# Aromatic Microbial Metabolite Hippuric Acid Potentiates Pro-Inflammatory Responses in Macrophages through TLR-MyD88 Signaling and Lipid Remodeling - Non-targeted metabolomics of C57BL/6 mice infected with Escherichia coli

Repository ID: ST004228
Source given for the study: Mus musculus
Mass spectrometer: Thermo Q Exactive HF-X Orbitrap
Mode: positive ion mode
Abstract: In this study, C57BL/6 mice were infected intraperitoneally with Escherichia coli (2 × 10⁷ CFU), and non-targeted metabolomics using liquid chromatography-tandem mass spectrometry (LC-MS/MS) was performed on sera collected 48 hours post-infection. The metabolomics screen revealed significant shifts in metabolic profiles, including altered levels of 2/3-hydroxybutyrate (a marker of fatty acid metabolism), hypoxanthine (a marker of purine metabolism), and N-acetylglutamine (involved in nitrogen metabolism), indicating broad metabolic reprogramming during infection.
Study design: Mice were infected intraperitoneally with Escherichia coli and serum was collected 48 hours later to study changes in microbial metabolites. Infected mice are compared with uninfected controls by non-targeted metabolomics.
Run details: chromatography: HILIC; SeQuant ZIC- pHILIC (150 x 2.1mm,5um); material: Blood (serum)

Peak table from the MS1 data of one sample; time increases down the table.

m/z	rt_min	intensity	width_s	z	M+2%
327.2019	1.80	1.8e5	7	-	-
122.0968	1.82	1.2e6	17	-	-
292.2123	1.82	2.9e5	16	-	-
232.1912	1.82	2.4e5	21	-	-
173.1370	1.82	2.4e5	14	-	-
420.2598	1.84	1.4e6	15	1	-
206.1756	1.84	4.9e5	17	-	-
305.2521	1.84	1.6e5	7	-	-
256.1312	1.85	1.8e6	9	-	-
167.0707	1.85	4.3e5	32	-	-
220.1184	1.87	3.9e5	28	-	-
173.0813	1.89	1.6e6	161	-	-
238.1207	1.89	3.3e5	24	-	-
240.1526	1.89	2.5e5	11	-	-
158.1179	1.89	2.3e5	15	-	-
230.2484	1.89	2.0e5	9	-	-
306.1552	1.89	1.8e5	18	-	-
228.1783	1.89	1.8e5	11	-	-
365.2077	1.91	2.3e5	16	-	-
152.0841	1.91	1.8e5	5	-	-
253.1552	1.93	9.3e5	18	-	-
130.0655	1.93	2.5e5	24	-	-
216.1600	1.93	2.5e5	17	-	-
129.1277	1.93	2.5e5	44	-	-
610.1851	1.93	2.5e5	131	-	-
301.2855	1.93	2.4e5	6	-	-
306.1816	1.93	1.7e5	11	-	-
152.1285	1.95	4.7e6	146	-	-
156.1387	1.95	9.5e5	23	-	-
199.0970	1.95	6.4e5	26	-	-
261.1214	1.95	4.0e5	28	-	-
333.2065	1.95	3.1e5	17	-	-
356.2801	1.95	2.7e5	17	-	-
69.0701	1.95	2.4e5	21	-	-
82.0654	1.95	2.0e5	19	-	-
160.1336	1.95	1.8e5	44	-	-
221.1703	1.97	2.9e6	6	2	-
402.2129	1.97	2.5e6	5	-	-
200.1457	1.97	1.4e6	5	-	-
185.1290	1.97	1.3e6	14	-	-
138.0917	1.97	1.1e6	6	-	-
184.1701	1.97	1.0e6	7	-	-
125.0601	1.97	1.0e6	35	-	-
116.1073	1.97	7.4e5	14	-	-
192.1651	1.97	6.5e5	5	-	-
98.0967	1.97	4.1e5	14	-	-
143.0707	1.97	3.7e5	26	-	-
192.1238	1.97	3.5e5	6	-	-
177.1126	1.97	3.4e5	5	-	-
272.1497	1.97	2.8e5	10	-	-
129.0549	1.97	2.7e5	17	-	-
176.1286	1.97	2.6e5	5	-	-
117.1025	1.97	2.6e5	6	-	-
356.1840	1.97	2.5e5	5	-	-
266.1521	1.99	4.9e6	3	-	-
185.0828	1.99	4.8e6	5	-	-
115.0869	1.99	4.2e6	5	-	-
89.0600	1.99	3.5e6	7	-	-
172.0973	1.99	3.5e6	5	-	-
246.2069	1.99	3.2e6	5	-	-
110.0507	1.99	3.1e6	3	-	-
130.0866	1.99	2.7e6	6	-	-
126.0666	1.99	2.4e6	5	-	-
101.0697	1.99	2.4e6	5	-	-
222.0531	1.99	2.2e6	3	-	-
174.1129	1.99	1.6e6	5	-	-
143.0819	1.99	1.6e6	5	-	-
133.0863	1.99	1.5e6	8	-	-
156.1024	1.99	1.1e6	5	-	-
257.1501	1.99	1.1e6	6	-	-
216.1236	1.99	1.1e6	5	-	-
116.0709	1.99	1.0e6	8	-	-
310.1783	1.99	9.3e5	5	-	-
289.1495	1.99	9.2e5	3	-	-
210.0800	1.99	8.6e5	3	-	-
147.0557	1.99	8.3e5	5	-	-
318.1553	1.99	8.1e5	6	-	-
228.1236	1.99	7.7e5	6	-	-
171.0656	1.99	7.7e5	5	-	-
188.1285	1.99	6.5e5	10	-	-
148.0608	1.99	5.9e5	3	-	-
142.0867	1.99	5.7e5	7	-	-
127.0869	1.99	4.0e5	6	-	-
225.1239	1.99	3.9e5	3	-	-
180.1023	1.99	3.7e5	9	-	-
262.1290	1.99	3.2e5	14	-	-
129.1026	1.99	3.1e5	11	-	-
154.0867	1.99	3.1e5	6	-	-
166.0867	1.99	3.1e5	20	-	-
125.0713	1.99	2.9e5	11	-	-
98.0603	1.99	2.7e5	27	-	-
232.1185	1.99	2.5e5	20	-	-
112.0760	1.99	2.4e5	19	-	-
184.0973	1.99	2.2e5	6	-	-
142.1230	1.99	2.1e5	25	-	-
290.1896	1.99	2.0e5	27	-	-
124.0972	2.01	3.0e6	119	-	-
124.0858	2.01	3.0e6	5	-	-
86.0603	2.01	2.4e6	37	-	-
158.0816	2.01	1.6e6	5	-	-
